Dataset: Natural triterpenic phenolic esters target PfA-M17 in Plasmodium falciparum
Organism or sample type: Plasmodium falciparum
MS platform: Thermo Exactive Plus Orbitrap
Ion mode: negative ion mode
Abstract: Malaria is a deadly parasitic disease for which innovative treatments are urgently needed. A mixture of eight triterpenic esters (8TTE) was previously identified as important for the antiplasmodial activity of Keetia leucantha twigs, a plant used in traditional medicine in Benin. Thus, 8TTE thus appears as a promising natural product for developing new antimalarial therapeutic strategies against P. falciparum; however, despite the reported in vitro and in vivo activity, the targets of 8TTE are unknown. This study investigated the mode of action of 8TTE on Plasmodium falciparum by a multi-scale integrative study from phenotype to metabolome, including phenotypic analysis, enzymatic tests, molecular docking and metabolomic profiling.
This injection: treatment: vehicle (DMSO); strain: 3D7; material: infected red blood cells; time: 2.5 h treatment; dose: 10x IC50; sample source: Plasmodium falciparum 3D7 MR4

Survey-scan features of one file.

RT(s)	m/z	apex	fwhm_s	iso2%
272	87.045	5.2e6	2	-
274	141.017	5.0e6	2	-
275	155.001	6.0e5	14	-
276	87.045	5.1e6	4	-
277	87.045	5.6e6	2	-
277	87.045	5.4e6	3	-
277	141.017	5.1e6	4	-
277	290.099	1.1e6	18	2
279	231.098	1.0e6	26	-
279	87.045	5.3e6	2	-
280	179.056	3.6e6	11	1
282	141.017	5.1e6	6	-
282	217.002	1.7e6	61	-
282	96.969	8.1e5	16	-
282	87.045	5.2e6	7	-
284	87.045	5.2e6	2	-
284	141.017	4.6e6	3	-
285	96.969	7.4e5	4	-
286	135.030	6.2e5	5	-
287	119.035	5.8e5	9	-
289	272.088	2.0e6	18	-
289	116.928	1.3e6	2	-
290	135.030	3.1e6	6	-
290	196.054	2.4e6	10	2
290	277.053	1.2e6	11	-
292	87.045	4.9e6	9	-
292	135.030	3.0e6	8	1
293	119.035	5.7e5	8	-
295	141.017	4.5e6	3	-
296	155.001	6.7e5	21	-
296	274.104	5.9e5	9	-
297	87.045	4.7e6	2	-
298	141.017	4.7e6	2	-
298	87.045	5.1e6	6	-
299	155.001	7.5e5	12	-
299	176.056	6.8e5	11	-
300	119.035	5.6e5	3	-
301	116.928	1.3e6	3	-
302	333.059	1.5e6	19	-
306	223.019	8.0e5	28	-
307	141.017	5.2e6	14	-
309	141.017	5.0e6	2	-
309	232.975	6.5e5	31	-
311	116.928	1.3e6	4	-
312	201.025	6.9e5	92	-
314	258.038	3.8e6	20	-
315	155.001	5.9e5	5	-
316	384.098	7.7e5	9	5
316	418.832	7.2e5	30	-
317	267.071	2.7e6	8	-
317	323.014	6.1e5	19	2
317	249.977	7.7e5	53	-
318	217.002	2.6e6	34	-
318	155.001	6.5e5	6	-
320	247.093	3.4e6	9	1
320	272.053	1.0e6	12	2
320	178.972	3.7e6	3	-
320	176.056	5.7e5	8	-
321	216.928	3.0e6	3	-
321	174.946	1.1e6	4	-
321	338.988	9.2e5	4	-
321	198.917	5.5e5	2	-
322	412.881	2.5e6	3	-
322	140.976	2.4e6	3	-
322	314.905	2.2e6	3	-
322	345.069	1.1e6	9	-
322	167.997	5.9e5	6	-
322	116.928	3.3e6	4	-
322	196.894	1.9e6	9	-
322	510.857	1.5e6	4	-
322	608.834	9.1e5	3	-
324	194.941	4.2e6	3	-
324	684.829	2.0e6	95	-
325	116.928	3.6e6	6	-
326	140.976	3.9e6	6	-
326	178.939	1.7e6	4	-
326	156.990	4.2e6	7	-
326	292.914	2.0e6	5	-
326	194.926	1.7e6	3	-
326	176.931	1.5e6	7	-
326	176.930	6.2e5	3	-
328	292.915	1.7e6	7	-
328	156.990	3.8e6	6	-
329	293.926	1.1e6	39	-
329	292.784	5.5e5	5	-
330	292.929	2.9e6	6	-
330	292.913	2.6e6	5	-
330	292.911	6.6e5	9	-
331	140.976	4.6e6	3	-
331	156.990	4.7e6	3	-
332	537.736	1.2e6	38	-
334	194.962	1.5e6	3	-
335	158.925	2.4e6	26	-
335	194.911	5.4e5	2	-
335	194.966	1.6e6	2	-
335	194.984	6.7e5	10	-
336	392.903	1.9e6	97	-
336	194.870	1.9e6	14	-
336	194.927	1.2e6	7	-
336	194.558	8.1e5	10	-
336	176.932	2.8e6	16	-
336	139.980	1.1e6	48	-
336	194.973	1.0e6	14	-
337	156.990	4.9e6	5	-
337	194.951	2.5e6	5	-
338	490.880	7.1e5	44	-
339	140.976	4.4e6	4	-
339	195.021	1.5e6	5	-
339	194.925	1.1e6	3	-
339	194.916	8.2e5	5	-
339	292.958	6.4e5	3	-
339	156.990	4.4e6	2	-
339	292.914	2.5e6	9	-
339	194.965	2.1e6	3	-
340	195.020	1.8e6	18	-
340	178.939	2.1e6	4	-
340	194.984	7.0e5	3	-
341	156.990	4.3e6	2	-
341	194.980	6.3e5	6	-
342	194.871	1.7e6	7	-
344	156.990	4.5e6	13	-
344	116.928	2.9e6	11	-
344	176.932	2.6e6	18	-
344	292.930	3.3e6	18	-
344	178.939	2.1e6	5	-
344	390.909	7.1e5	23	-
347	174.946	1.0e6	56	-
348	178.939	1.9e6	3	-
348	194.955	8.7e5	3	-
348	194.872	8.6e5	6	-
348	174.956	9.8e5	79	-
348	194.974	7.3e5	13	-
349	116.928	2.9e6	2	-
349	194.871	1.4e6	8	-
351	140.976	4.1e6	3	-
352	178.939	1.8e6	6	-
352	194.965	1.6e6	4	-
353	194.929	8.6e5	2	-
353	194.956	5.8e5	4	-
354	245.042	1.2e6	25	-
356	390.912	5.7e5	13	-
356	194.868	7.7e5	3	-
356	194.559	6.3e5	3	-
357	195.019	1.1e6	6	-
358	140.976	4.0e6	7	-
358	292.929	3.4e6	12	-
358	390.909	7.4e5	7	-
358	292.915	2.5e6	15	-
359	195.020	1.4e6	14	-
360	140.976	3.8e6	2	-
360	195.022	9.6e5	4	-
361	194.965	1.1e6	3	-
362	158.925	2.8e6	3	-
362	178.940	1.8e6	2	-
363	176.932	2.6e6	9	-
365	178.940	2.1e6	9	-
365	174.956	9.6e5	14	-
366	158.925	2.6e6	5	-
366	119.035	9.2e5	7	-
366	194.927	6.6e5	7	-
367	194.954	7.0e5	9	-
368	140.976	3.3e6	3	-
368	292.915	1.8e6	8	-
368	119.035	1.1e6	6	-
370	87.045	5.7e6	2	-
370	158.925	2.6e6	7	-
370	140.976	3.2e6	3	-
371	116.928	2.6e6	4	-
372	140.976	3.5e6	3	-
374	164.071	6.8e5	2	-
376	116.928	2.3e6	4	-
376	122.966	9.5e5	58	-
377	164.071	4.6e6	3	-
377	176.932	3.2e6	9	-
378	139.980	9.2e5	9	-
378	194.918	5.4e5	22	-
379	178.940	1.8e6	3	-
379	262.048	3.6e6	3	-
380	176.939	1.8e6	2	-
380	174.946	8.8e5	25	-
380	158.925	2.6e6	6	-
381	262.048	4.0e6	4	-
381	174.956	7.9e5	19	-
384	292.915	2.1e6	7	-
384	119.035	1.2e6	18	-
385	140.976	4.0e6	2	-
385	96.979	1.6e6	4	-
385	96.957	1.5e6	5	-
385	139.980	9.1e5	44	-
386	156.990	5.6e6	2	-
387	178.939	1.9e6	4	-
388	259.021	4.7e6	19	-
388	247.093	1.1e6	54	-
389	156.990	5.4e6	5	-
389	140.976	3.5e6	2	-
389	178.940	1.8e6	10	-
389	158.925	2.4e6	9	-
390	96.982	1.4e6	11	-
390	96.983	1.0e6	2	-
390	122.966	1.0e6	6	-
